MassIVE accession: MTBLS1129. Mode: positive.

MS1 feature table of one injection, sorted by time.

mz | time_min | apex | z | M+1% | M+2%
265.253 | 6.44 | 6.8e3 | - | - | -
366.172 | 6.44 | 6.3e3 | 2 | 36 | -
261.626 | 6.44 | 6.3e3 | - | - | -
269.620 | 6.44 | 4.8e3 | - | - | -
981.581 | 6.44 | 3.7e4 | 1 | 58 | 22
481.984 | 6.44 | 3.7e4 | - | - | -
502.517 | 6.44 | 3.6e4 | - | - | -
757.908 | 6.44 | 3.5e4 | 1 | 32 | 8
480.929 | 6.44 | 2.6e4 | - | - | -
954.513 | 6.44 | 1.4e4 | - | - | -
539.278 | 6.44 | 1.3e4 | 2 | 51 | -
998.059 | 6.44 | 1.3e4 | - | - | -
936.501 | 6.44 | 1.2e4 | 1 | 50 | -
499.512 | 6.44 | 1.2e4 | - | - | -
252.643 | 6.44 | 1.1e4 | 2 | 22 | -
483.135 | 6.44 | 9.8e3 | - | - | -
749.922 | 6.44 | 9.5e3 | 2 | 98 | -
501.277 | 6.44 | 7.9e3 | - | - | -
531.290 | 6.44 | 7.2e3 | 2 | 42 | -
525.739 | 6.44 | 5.0e3 | - | - | -
997.876 | 6.44 | 4.8e3 | - | - | -
759.410 | 6.44 | 4.5e3 | 2 | 60 | -
766.895 | 6.44 | 4.1e3 | 2 | 76 | -
989.568 | 6.44 | 4.0e3 | 2 | 149 | -
462.518 | 6.45 | 3.7e4 | - | - | -
778.930 | 6.45 | 1.8e4 | 2 | 85 | -
419.253 | 6.45 | 1.6e4 | - | - | -
485.892 | 6.45 | 9.5e3 | - | - | -
770.943 | 6.45 | 6.2e3 | 2 | 90 | -
512.318 | 6.45 | 3.4e4 | 2 | 68 | -
529.295 | 6.45 | 9.2e3 | 2 | 50 | -
489.778 | 6.45 | 7.4e3 | 2 | 57 | -
498.782 | 6.45 | 7.1e3 | - | - | -
520.542 | 6.45 | 5.2e3 | - | - | -
508.759 | 6.45 | 4.3e3 | - | - | -
372.347 | 6.46 | 7.9e3 | 1 | 24 | -
977.551 | 6.46 | 5.3e3 | - | - | -
791.969 | 6.46 | 4.6e3 | 2 | 89 | -
497.253 | 6.46 | 1.8e4 | 2 | 45 | -
470.790 | 6.46 | 1.4e4 | - | - | -
738.950 | 6.46 | 1.2e4 | 1 | 42 | -
976.563 | 6.46 | 7.1e3 | - | - | -
479.782 | 6.46 | 6.8e3 | - | - | -
373.872 | 6.46 | 5.5e3 | 3 | 68 | -
184.073 | 6.47 | 3.3e4 | 1 | 6 | -
281.659 | 6.47 | 2.9e4 | - | - | -
939.568 | 6.47 | 1.7e4 | 1 | 58 | 31
802.000 | 6.47 | 1.6e4 | 2 | 93 | -
894.489 | 6.47 | 9.2e3 | - | - | -
533.342 | 6.47 | 8.6e3 | 1 | 38 | -
973.515 | 6.47 | 5.1e3 | - | - | -
552.317 | 6.47 | 4.9e3 | - | - | -
485.265 | 6.47 | 3.7e4 | 1 | 25 | -
526.890 | 6.47 | 2.6e4 | - | - | -
528.269 | 6.47 | 2.0e4 | - | - | -
533.842 | 6.47 | 1.4e4 | - | - | -
282.652 | 6.47 | 9.5e3 | 2 | 35 | -
525.573 | 6.47 | 9.4e3 | - | - | -
715.898 | 6.47 | 9.4e3 | 2 | 74 | -
290.640 | 6.47 | 6.9e3 | 2 | 38 | -
271.650 | 6.47 | 6.8e3 | - | - | -
501.297 | 6.47 | 6.0e3 | 2 | 46 | -
934.533 | 6.47 | 5.3e3 | 2 | 93 | -
288.642 | 6.47 | 5.0e3 | - | - | -
947.703 | 6.47 | 4.1e3 | - | - | -
983.606 | 6.47 | 3.9e3 | - | - | -
364.260 | 6.48 | 3.9e4 | 1 | 17 | -
289.658 | 6.48 | 1.7e4 | 2 | 33 | -
508.287 | 6.48 | 1.7e4 | 2 | 43 | -
395.257 | 6.48 | 1.5e4 | - | - | -
477.782 | 6.48 | 1.4e4 | - | - | -
759.972 | 6.48 | 1.4e4 | 1 | 37 | -
507.285 | 6.48 | 9.1e3 | - | - | -
728.933 | 6.48 | 8.1e3 | 2 | 94 | -
709.955 | 6.48 | 8.0e3 | 2 | 91 | -
998.085 | 6.48 | 7.3e3 | - | - | -
98.984 | 6.48 | 7.1e3 | - | - | -
506.783 | 6.48 | 5.9e3 | - | - | -
399.226 | 6.48 | 4.7e3 | - | - | -
155.010 | 6.48 | 4.2e3 | - | - | -
304.625 | 6.48 | 3.8e3 | - | - | -
438.893 | 6.48 | 2.3e4 | - | - | -
897.557 | 6.48 | 1.6e4 | 1 | 50 | -
870.491 | 6.48 | 1.4e4 | 1 | 40 | -
460.500 | 6.48 | 1.4e4 | - | - | -
442.398 | 6.48 | 1.2e4 | - | - | -
442.535 | 6.48 | 1.2e4 | - | - | -
660.534 | 6.48 | 1.1e4 | 1 | 40 | -
956.063 | 6.48 | 8.7e3 | 1 | 28 | -
931.503 | 6.48 | 8.2e3 | 1 | 50 | 49
509.287 | 6.48 | 8.1e3 | 2 | 34 | -
770.962 | 6.48 | 8.0e3 | 2 | 82 | -
240.099 | 6.48 | 7.4e3 | - | - | -
435.225 | 6.48 | 7.4e3 | - | - | -
895.061 | 6.48 | 5.7e3 | - | - | -
675.915 | 6.48 | 5.6e3 | 2 | 79 | -
550.318 | 6.48 | 5.6e3 | - | - | -
780.994 | 6.48 | 5.5e3 | 1 | 55 | -
947.574 | 6.48 | 4.0e3 | 2 | 118 | -
935.527 | 6.48 | 4.0e3 | - | - | -
